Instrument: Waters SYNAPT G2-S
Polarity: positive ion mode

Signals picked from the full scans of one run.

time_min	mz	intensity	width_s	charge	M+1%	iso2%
2.81	107.050	2.6e3	4	-	-	-
2.81	174.058	2.1e3	6	-	-	-
2.81	159.081	2.1e3	4	-	-	-
2.81	147.081	1.4e3	4	-	-	-
2.81	221.117	8.2e2	21	-	-	-
2.81	303.160	7.6e2	9	-	-	-
2.81	173.096	7.2e2	15	-	-	-
2.81	325.139	6.4e2	6	-	-	-
2.81	100.076	4.5e2	4	-	-	-
2.81	187.112	3.6e2	9	-	-	-
2.83	170.118	6.0e3	3	1	17	-
2.83	175.148	2.9e3	4	-	-	-
2.83	189.127	1.5e3	5	-	-	-
2.83	423.164	1.3e3	8	-	-	-
2.83	212.128	1.0e3	4	-	-	-
2.83	195.101	1.0e3	5	-	-	-
2.83	352.020	7.2e2	14	-	-	-
2.83	203.107	6.0e2	12	-	-	-
2.83	236.167	4.1e2	24	-	-	-
2.83	270.052	4.0e2	17	-	-	-
2.83	113.964	3.8e2	29	-	-	-
2.83	101.042	3.5e2	4	-	-	-
2.84	285.075	2.4e3	4	-	-	-
2.84	423.160	1.2e3	6	-	-	-
2.84	239.126	1.1e3	9	-	-	-
2.84	291.120	4.9e2	14	-	-	-
2.84	916.081	4.7e2	5	-	-	-
2.86	191.106	2.1e3	4	-	-	-
2.86	214.086	1.9e3	6	-	-	-
2.86	371.167	1.5e3	9	-	-	-
2.86	306.131	1.0e3	5	-	-	-
2.86	428.163	6.6e2	6	-	-	-
2.86	279.169	5.5e2	10	-	-	-
2.86	171.150	5.4e2	9	-	-	-
2.86	361.149	4.9e2	8	-	-	-
2.88	213.185	6.4e3	6	-	-	-
2.88	349.137	4.7e3	3	1	14	-
2.88	351.017	3.9e3	15	-	-	-
2.88	235.108	3.0e3	3	-	-	-
2.88	277.118	2.5e3	3	-	-	-
2.88	268.155	2.0e3	6	-	-	-
2.88	133.101	1.9e3	9	-	-	-
2.88	371.206	1.9e3	6	-	-	-
2.88	250.144	1.9e3	5	-	-	-
2.88	134.097	1.6e3	3	-	-	-
2.88	237.148	1.4e3	7	-	-	-
2.88	315.086	1.3e3	3	-	-	-
2.88	401.140	1.2e3	4	-	-	-
2.88	175.112	1.2e3	5	-	-	-
2.88	197.118	1.2e3	3	-	-	-
2.88	193.123	1.1e3	5	-	-	-
2.88	429.209	1.0e3	5	-	-	-
2.88	236.092	5.8e2	17	-	-	-
2.88	335.183	4.9e2	7	-	-	-
2.88	231.138	4.8e2	15	-	-	-
2.88	431.097	4.6e2	28	-	-	-
2.88	341.194	3.5e2	5	-	-	-
2.89	149.060	8.2e3	4	-	-	-
2.89	473.105	4.6e3	4	-	-	-
2.89	491.118	3.9e3	4	-	-	-
2.89	121.065	3.6e3	4	-	-	-
2.89	242.139	2.9e3	4	-	-	-
2.89	181.050	2.6e3	4	-	-	-
2.89	257.080	2.5e3	4	-	-	-
2.89	264.121	2.4e3	7	-	-	-
2.89	249.148	1.3e3	5	-	-	-
2.89	451.123	1.2e3	4	-	-	-
2.89	179.107	9.5e2	6	-	-	-
2.89	153.055	6.6e2	10	-	-	-
2.89	127.040	6.3e2	6	-	-	-
2.89	196.133	5.7e2	7	-	-	-
2.89	266.096	4.2e2	5	-	-	-
2.91	121.101	7.1e3	6	-	-	-
2.91	195.174	6.8e3	6	-	-	-
2.91	427.168	5.4e3	6	-	-	-
2.91	447.092	4.7e3	4	1	23	-
2.91	389.216	3.3e3	6	-	-	-
2.91	107.086	3.2e3	8	-	-	-
2.91	240.159	2.8e3	4	-	-	-
2.91	135.117	2.5e3	6	-	-	-
2.91	469.074	2.4e3	3	-	-	-
2.91	203.128	2.3e3	10	-	-	-
2.91	235.167	1.7e3	6	-	-	-
2.91	157.123	1.3e3	5	-	-	-
2.91	403.136	1.3e3	8	-	-	-
2.91	185.117	1.3e3	12	-	-	-
2.91	525.131	1.1e3	5	-	-	-
2.91	382.206	1.0e3	5	-	-	-
2.91	473.168	8.0e2	4	-	-	-
2.91	137.133	6.4e2	9	-	-	-
2.93	267.157	8.1e3	4	-	-	-
2.93	387.162	6.0e3	5	1	22	-
2.93	149.133	1.2e3	9	-	-	-
2.93	442.129	1.1e3	5	-	-	-
2.93	253.142	9.4e2	4	-	-	-
2.93	150.092	5.5e2	8	-	-	-
2.93	237.113	5.1e2	10	-	-	-
2.95	273.075	4.7e3	5	-	-	-
2.95	311.161	1.1e3	6	-	-	-
2.95	293.149	5.4e2	10	-	-	-
